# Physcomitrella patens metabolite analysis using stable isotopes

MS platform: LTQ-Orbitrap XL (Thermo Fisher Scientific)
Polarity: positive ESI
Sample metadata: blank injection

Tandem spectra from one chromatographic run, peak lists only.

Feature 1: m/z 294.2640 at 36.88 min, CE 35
{249.159, 100%}

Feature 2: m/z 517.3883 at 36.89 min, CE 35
{392.105, 69%} {453.731, 4%} {471.129, 3%} {471.909, 100%} {501.323, 6%} {502.128, 6%} {503.152, 5%}

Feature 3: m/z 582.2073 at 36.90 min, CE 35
{355.133, 15%} {370.935, 100%} {518.757, 10%}

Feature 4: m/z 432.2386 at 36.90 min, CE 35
{267.105, 4%} {281.120, 9%} {369.260, 7%} {387.053, 100%}

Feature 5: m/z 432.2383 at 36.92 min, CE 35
{267.124, 4%} {281.132, 9%} {369.085, 8%} {387.089, 100%} {388.181, 19%}

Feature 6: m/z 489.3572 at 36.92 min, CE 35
{364.182, 44%} {443.065, 19%} {443.841, 100%}

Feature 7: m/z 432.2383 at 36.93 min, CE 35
{268.183, 3%} {281.083, 6%} {282.180, 6%} {370.251, 6%} {387.150, 36%} {388.100, 100%}

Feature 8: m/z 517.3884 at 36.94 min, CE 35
{392.132, 69%} {470.810, 10%} {471.863, 100%} {502.065, 4%} {503.080, 6%}

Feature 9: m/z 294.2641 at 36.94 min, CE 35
{249.123, 100%}

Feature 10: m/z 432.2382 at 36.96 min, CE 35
{267.038, 5%} {281.023, 9%} {369.231, 6%} {387.086, 100%} {388.147, 15%}

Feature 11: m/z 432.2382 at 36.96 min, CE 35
{267.151, 3%} {281.045, 7%} {282.099, 5%} {370.280, 6%} {387.135, 43%} {388.142, 100%}

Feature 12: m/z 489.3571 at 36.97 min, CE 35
{364.271, 45%} {442.998, 15%} {443.925, 100%}

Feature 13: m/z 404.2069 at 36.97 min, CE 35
{341.345, 4%} {387.049, 100%}

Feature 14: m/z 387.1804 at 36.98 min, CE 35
{119.139, 19%} {127.094, 33%} {137.105, 8%} {145.098, 7%} {232.998, 16%} {245.106, 12%} {263.052, 51%} {265.179, 29%} {281.052, 100%} {369.325, 14%}

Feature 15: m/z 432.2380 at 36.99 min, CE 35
{267.010, 5%} {281.079, 8%} {369.211, 6%} {387.089, 100%} {388.127, 17%}

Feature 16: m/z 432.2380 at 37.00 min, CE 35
{281.078, 5%} {282.146, 6%} {370.304, 6%} {387.279, 37%} {388.145, 100%}

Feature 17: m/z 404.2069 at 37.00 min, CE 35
{386.982, 100%}

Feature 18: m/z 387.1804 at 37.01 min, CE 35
{119.090, 25%} {127.126, 38%} {137.179, 10%} {144.992, 14%} {233.074, 14%} {245.147, 13%} {263.065, 49%} {265.215, 28%} {281.144, 100%} {369.156, 14%}

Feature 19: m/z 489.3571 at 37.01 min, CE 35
{364.188, 43%} {442.797, 6%} {443.875, 100%}

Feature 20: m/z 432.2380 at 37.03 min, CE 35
{267.217, 4%} {281.099, 10%} {369.252, 7%} {387.136, 100%} {388.155, 18%}

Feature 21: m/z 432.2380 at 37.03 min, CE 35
{281.065, 7%} {282.196, 7%} {370.179, 6%} {387.365, 51%} {388.167, 100%}

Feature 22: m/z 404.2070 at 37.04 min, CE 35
{386.342, 14%} {387.089, 100%}

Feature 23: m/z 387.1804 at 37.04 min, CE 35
{119.125, 25%} {127.137, 35%} {137.169, 9%} {145.090, 14%} {233.105, 17%} {245.138, 13%} {263.014, 58%} {265.195, 32%} {281.054, 100%} {369.123, 14%}

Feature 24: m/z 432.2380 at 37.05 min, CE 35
{282.151, 5%} {283.147, 5%} {371.126, 8%} {388.334, 31%} {389.231, 100%}

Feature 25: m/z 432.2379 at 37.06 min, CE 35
{263.061, 3%} {267.036, 4%} {281.121, 8%} {369.199, 6%} {387.064, 100%} {388.154, 17%}

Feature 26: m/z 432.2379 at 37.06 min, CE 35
{267.193, 3%} {281.109, 6%} {282.166, 8%} {370.328, 6%} {387.357, 40%} {388.213, 100%}

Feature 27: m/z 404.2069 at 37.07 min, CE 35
{387.009, 100%}

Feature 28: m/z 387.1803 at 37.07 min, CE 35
{119.104, 27%} {127.043, 34%} {137.010, 9%} {144.984, 15%} {233.001, 16%} {245.057, 12%} {263.108, 62%} {265.095, 32%} {281.152, 100%} {369.220, 18%}

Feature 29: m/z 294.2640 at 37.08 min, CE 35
{249.063, 100%}

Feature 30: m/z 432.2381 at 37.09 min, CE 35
{267.045, 5%} {281.155, 8%} {369.168, 6%} {387.069, 100%} {388.135, 17%}

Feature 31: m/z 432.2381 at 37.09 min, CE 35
{267.222, 4%} {281.087, 7%} {282.216, 6%} {370.287, 6%} {387.328, 57%} {388.169, 100%}

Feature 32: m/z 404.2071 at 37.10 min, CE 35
{387.025, 100%}

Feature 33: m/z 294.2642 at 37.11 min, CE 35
{249.115, 100%}

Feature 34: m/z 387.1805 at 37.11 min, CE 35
{119.021, 29%} {127.092, 42%} {137.136, 7%} {145.081, 14%} {233.099, 22%} {245.065, 11%} {263.074, 61%} {265.119, 33%} {281.058, 100%} {369.145, 14%}

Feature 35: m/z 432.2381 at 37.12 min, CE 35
{266.982, 5%} {281.118, 9%} {369.187, 7%} {387.106, 100%} {388.211, 16%}

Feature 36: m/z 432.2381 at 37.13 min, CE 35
{267.149, 3%} {281.084, 7%} {282.141, 6%} {370.299, 6%} {387.127, 40%} {388.138, 100%}

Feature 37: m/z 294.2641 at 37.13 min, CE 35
{249.074, 100%}

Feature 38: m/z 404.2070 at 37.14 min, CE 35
{341.145, 4%} {386.977, 100%}

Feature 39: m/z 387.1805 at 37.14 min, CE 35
{119.084, 27%} {127.134, 35%} {145.027, 13%} {203.039, 5%} {233.065, 18%} {245.137, 13%} {263.110, 47%} {265.222, 27%} {281.104, 100%} {369.260, 11%}

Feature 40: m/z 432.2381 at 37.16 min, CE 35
{263.059, 3%} {267.023, 5%} {280.984, 8%} {369.193, 5%} {387.077, 100%} {388.180, 19%}

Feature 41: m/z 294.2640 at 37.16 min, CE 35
{249.088, 100%}

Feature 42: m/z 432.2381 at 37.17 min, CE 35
{268.183, 3%} {281.127, 7%} {282.203, 4%} {370.283, 7%} {387.121, 47%} {388.126, 100%}

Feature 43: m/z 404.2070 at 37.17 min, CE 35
{341.206, 8%} {359.256, 3%} {386.422, 17%} {387.183, 100%}

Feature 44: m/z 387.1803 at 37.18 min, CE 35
{119.147, 29%} {127.022, 41%} {137.163, 9%} {145.063, 12%} {233.085, 20%} {245.027, 13%} {263.107, 53%} {265.180, 29%} {281.164, 100%} {369.137, 18%}

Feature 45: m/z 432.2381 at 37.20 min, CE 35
{266.986, 4%} {281.129, 9%} {369.171, 8%} {387.125, 100%} {388.144, 16%}

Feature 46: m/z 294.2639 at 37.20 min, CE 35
{249.070, 100%}

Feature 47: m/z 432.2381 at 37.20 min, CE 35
{281.100, 5%} {282.196, 6%} {370.245, 7%} {387.281, 28%} {388.151, 100%}

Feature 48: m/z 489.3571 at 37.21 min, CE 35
{364.209, 52%} {442.482, 5%} {443.179, 23%} {443.979, 100%}

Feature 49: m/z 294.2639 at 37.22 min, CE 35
{249.262, 33%} {250.135, 100%} {277.228, 9%}

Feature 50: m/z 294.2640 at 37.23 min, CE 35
{249.077, 100%} {250.229, 5%}

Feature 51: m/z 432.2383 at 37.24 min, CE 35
{267.216, 4%} {281.060, 7%} {369.269, 7%} {387.094, 100%}

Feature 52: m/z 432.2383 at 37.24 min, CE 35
{268.155, 3%} {281.053, 4%} {282.083, 6%} {370.244, 8%} {387.250, 25%} {388.181, 100%}

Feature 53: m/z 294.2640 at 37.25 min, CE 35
{249.090, 21%} {250.138, 100%} {277.274, 7%}

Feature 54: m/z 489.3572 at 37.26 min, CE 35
{364.144, 64%} {425.983, 3%} {442.220, 3%} {443.241, 27%} {444.010, 100%} {471.318, 3%}

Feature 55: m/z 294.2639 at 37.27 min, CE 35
{249.090, 100%} {250.158, 4%}

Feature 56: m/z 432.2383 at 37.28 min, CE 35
{267.125, 4%} {280.978, 8%} {369.154, 7%} {387.047, 100%}

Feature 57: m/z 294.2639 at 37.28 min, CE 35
{249.288, 31%} {250.124, 100%} {277.211, 9%}

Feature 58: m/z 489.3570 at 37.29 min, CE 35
{364.130, 47%} {442.774, 8%} {443.862, 100%}

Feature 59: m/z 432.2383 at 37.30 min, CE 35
{266.988, 4%} {268.057, 3%} {281.068, 3%} {282.156, 7%} {370.172, 9%} {387.357, 27%} {388.132, 100%}

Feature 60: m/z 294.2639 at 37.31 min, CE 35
{249.125, 100%} {250.144, 6%}

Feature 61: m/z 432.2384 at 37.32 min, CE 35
{263.142, 3%} {267.056, 4%} {281.074, 8%} {369.166, 7%} {387.121, 100%}

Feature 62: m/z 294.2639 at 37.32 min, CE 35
{249.184, 26%} {250.166, 100%} {277.193, 12%}

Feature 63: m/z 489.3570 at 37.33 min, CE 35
{364.195, 49%} {442.138, 5%} {443.371, 34%} {444.030, 100%}

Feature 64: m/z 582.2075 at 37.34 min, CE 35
{223.082, 4%} {355.210, 19%} {371.030, 100%} {518.776, 10%}

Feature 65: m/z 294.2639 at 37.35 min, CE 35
{249.068, 100%} {250.167, 5%}

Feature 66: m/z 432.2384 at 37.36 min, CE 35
{267.081, 5%} {281.184, 7%} {369.120, 8%} {387.051, 100%}

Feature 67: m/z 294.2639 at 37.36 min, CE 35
{249.087, 21%} {250.134, 100%} {277.232, 16%}

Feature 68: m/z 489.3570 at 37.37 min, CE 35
{364.265, 52%} {400.966, 4%} {426.139, 3%} {443.098, 21%} {443.863, 100%} {471.172, 4%}

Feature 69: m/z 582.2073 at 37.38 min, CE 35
{223.122, 4%} {355.125, 17%} {370.986, 100%} {518.805, 12%}

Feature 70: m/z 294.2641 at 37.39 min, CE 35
{249.085, 100%} {250.051, 6%}

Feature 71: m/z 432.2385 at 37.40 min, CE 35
{267.010, 3%} {281.113, 6%} {369.204, 8%} {387.109, 100%}

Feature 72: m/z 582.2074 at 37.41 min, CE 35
{207.060, 3%} {223.156, 4%} {355.206, 17%} {370.963, 100%} {518.896, 9%}

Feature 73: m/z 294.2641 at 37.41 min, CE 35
{174.132, 3%} {249.106, 18%} {250.077, 100%} {253.848, 4%} {277.304, 23%}

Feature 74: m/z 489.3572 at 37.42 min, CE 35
{364.256, 48%} {401.165, 3%} {442.116, 4%} {443.155, 22%} {443.871, 100%} {471.240, 4%}

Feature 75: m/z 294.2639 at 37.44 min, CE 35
{249.035, 100%} {250.099, 7%}

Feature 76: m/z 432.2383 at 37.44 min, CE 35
{281.117, 6%} {369.347, 4%} {387.123, 100%}

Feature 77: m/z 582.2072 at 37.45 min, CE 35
{223.118, 4%} {355.219, 15%} {371.010, 100%} {518.752, 12%}

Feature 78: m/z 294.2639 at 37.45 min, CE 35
{249.215, 30%} {250.114, 100%} {253.891, 7%} {277.331, 33%}

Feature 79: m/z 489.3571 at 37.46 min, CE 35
{364.301, 44%} {425.400, 5%} {426.086, 4%} {442.532, 4%} {443.181, 24%} {443.898, 100%} {457.146, 4%} {471.267, 13%}

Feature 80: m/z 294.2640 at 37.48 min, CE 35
{249.107, 100%} {250.050, 7%} {277.089, 4%}

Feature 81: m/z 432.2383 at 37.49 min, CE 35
{266.969, 4%} {281.195, 6%} {369.091, 8%} {387.225, 100%}

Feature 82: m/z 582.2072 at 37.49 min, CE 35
{223.025, 4%} {355.134, 14%} {370.919, 100%} {518.920, 9%}

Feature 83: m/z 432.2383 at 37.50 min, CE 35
{268.054, 3%} {345.145, 3%} {370.218, 8%} {387.348, 30%} {388.247, 100%}

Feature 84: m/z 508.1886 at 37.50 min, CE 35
{149.138, 7%} {166.930, 6%} {223.194, 21%} {281.313, 8%} {297.080, 36%} {371.015, 57%} {427.265, 3%} {444.887, 100%} {461.949, 21%} {462.657, 61%}

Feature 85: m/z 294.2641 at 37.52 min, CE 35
{249.091, 100%} {250.180, 9%} {277.140, 5%}

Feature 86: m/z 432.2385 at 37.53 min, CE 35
{281.123, 5%} {369.180, 6%} {387.056, 100%}

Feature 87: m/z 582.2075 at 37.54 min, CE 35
{223.101, 4%} {355.193, 17%} {371.072, 100%} {518.989, 9%}

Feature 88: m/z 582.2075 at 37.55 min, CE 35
{223.073, 3%} {355.114, 12%} {356.123, 17%} {370.932, 52%} {372.063, 100%} {445.802, 5%} {519.878, 18%}

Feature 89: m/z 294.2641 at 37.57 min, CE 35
{249.052, 100%} {250.144, 11%} {277.233, 5%}

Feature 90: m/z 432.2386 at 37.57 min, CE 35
{267.004, 3%} {281.021, 7%} {369.327, 8%} {386.394, 12%} {387.104, 100%}

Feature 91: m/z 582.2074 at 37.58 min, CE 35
{223.138, 5%} {355.188, 18%} {371.032, 100%} {518.749, 11%}

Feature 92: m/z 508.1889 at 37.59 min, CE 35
{166.894, 10%} {223.119, 20%} {281.059, 6%} {296.936, 44%} {370.989, 76%} {429.189, 3%} {445.050, 100%} {461.988, 21%} {462.755, 67%} {489.792, 4%}

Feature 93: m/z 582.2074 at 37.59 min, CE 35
{223.223, 4%} {224.098, 3%} {355.025, 6%} {356.180, 13%} {370.993, 45%} {372.069, 100%} {519.290, 3%} {519.983, 11%} {537.388, 5%}

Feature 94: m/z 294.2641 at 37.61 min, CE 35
{249.026, 100%} {250.174, 10%} {277.254, 6%}

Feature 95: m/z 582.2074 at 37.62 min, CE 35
{222.958, 5%} {355.157, 19%} {370.954, 100%} {518.927, 11%}

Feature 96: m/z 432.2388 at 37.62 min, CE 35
{267.074, 3%} {281.031, 8%} {344.175, 4%} {369.141, 13%} {387.114, 100%}

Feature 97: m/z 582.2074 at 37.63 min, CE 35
{223.099, 5%} {282.288, 4%} {355.073, 8%} {356.058, 13%} {370.967, 41%} {372.057, 100%} {519.842, 16%} {537.387, 6%}

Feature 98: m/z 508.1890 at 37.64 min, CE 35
{149.151, 15%} {166.869, 10%} {223.157, 28%} {281.111, 10%} {296.994, 46%} {370.938, 83%} {444.439, 16%} {445.043, 100%} {461.703, 19%} {462.498, 86%}

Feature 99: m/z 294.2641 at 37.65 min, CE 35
{249.097, 100%} {250.180, 9%} {277.267, 6%}

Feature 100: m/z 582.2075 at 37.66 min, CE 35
{223.196, 4%} {355.099, 16%} {370.985, 100%} {518.960, 11%}

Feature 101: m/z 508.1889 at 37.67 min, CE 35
{167.041, 7%} {207.134, 4%} {223.172, 25%} {281.200, 11%} {296.993, 39%} {371.001, 66%} {444.888, 100%} {461.537, 11%} {462.459, 89%} {490.382, 6%}

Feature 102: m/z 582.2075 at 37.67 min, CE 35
{223.177, 4%} {355.111, 10%} {356.149, 16%} {371.013, 62%} {371.903, 100%} {519.267, 8%} {520.012, 15%} {537.592, 3%}

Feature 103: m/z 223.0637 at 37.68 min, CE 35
{207.066, 100%} {209.043, 10%}

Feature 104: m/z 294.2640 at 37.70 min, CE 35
{249.065, 100%} {250.104, 11%} {277.204, 6%}

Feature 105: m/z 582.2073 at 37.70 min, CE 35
{223.081, 5%} {355.156, 17%} {370.990, 100%} {518.971, 11%}

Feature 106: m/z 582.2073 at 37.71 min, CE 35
{208.098, 3%} {355.080, 9%} {356.012, 21%} {370.974, 54%} {372.044, 100%} {445.852, 4%} {519.381, 12%} {519.998, 13%} {537.836, 5%} {565.033, 4%}

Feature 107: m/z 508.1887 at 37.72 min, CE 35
{149.095, 12%} {166.872, 10%} {207.141, 4%} {223.124, 29%} {281.160, 8%} {297.060, 25%} {370.888, 59%} {445.048, 100%} {461.178, 4%} {462.498, 94%}

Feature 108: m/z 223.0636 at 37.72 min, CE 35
{207.088, 100%} {209.021, 9%}

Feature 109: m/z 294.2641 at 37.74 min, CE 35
{249.067, 100%} {250.053, 10%} {277.088, 10%}

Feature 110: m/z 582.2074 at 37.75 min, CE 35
{223.080, 5%} {355.158, 13%} {370.966, 100%} {518.804, 11%}

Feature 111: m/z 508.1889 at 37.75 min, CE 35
{149.185, 10%} {167.020, 10%} {223.067, 20%} {281.083, 8%} {296.965, 28%} {371.048, 55%} {427.454, 6%} {445.023, 100%} {462.122, 24%} {462.731, 58%}

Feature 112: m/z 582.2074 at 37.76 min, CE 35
{223.206, 3%} {355.039, 5%} {356.131, 18%} {371.031, 60%} {372.020, 100%} {504.086, 3%} {519.991, 17%} {537.012, 5%}

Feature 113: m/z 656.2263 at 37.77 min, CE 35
{207.129, 10%} {223.141, 23%} {267.037, 7%} {297.049, 7%} {355.195, 49%} {371.024, 100%} {429.088, 8%} {444.916, 49%} {575.057, 6%} {592.527, 8%}

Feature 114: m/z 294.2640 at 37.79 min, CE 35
{249.079, 100%} {250.157, 11%} {277.258, 9%}

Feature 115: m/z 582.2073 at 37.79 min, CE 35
{223.015, 4%} {355.148, 17%} {371.124, 100%} {518.353, 4%} {518.967, 10%}

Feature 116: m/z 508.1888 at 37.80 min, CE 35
{149.097, 9%} {166.880, 12%} {223.159, 23%} {281.097, 8%} {297.016, 38%} {370.989, 58%} {444.281, 9%} {445.058, 100%} {462.508, 97%} {489.882, 4%}

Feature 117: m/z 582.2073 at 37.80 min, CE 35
{207.214, 3%} {223.174, 4%} {355.103, 9%} {356.095, 17%} {370.988, 46%} {372.040, 100%} {519.319, 6%} {519.996, 14%} {537.236, 3%}

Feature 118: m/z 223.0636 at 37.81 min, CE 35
{207.068, 100%} {209.012, 8%}
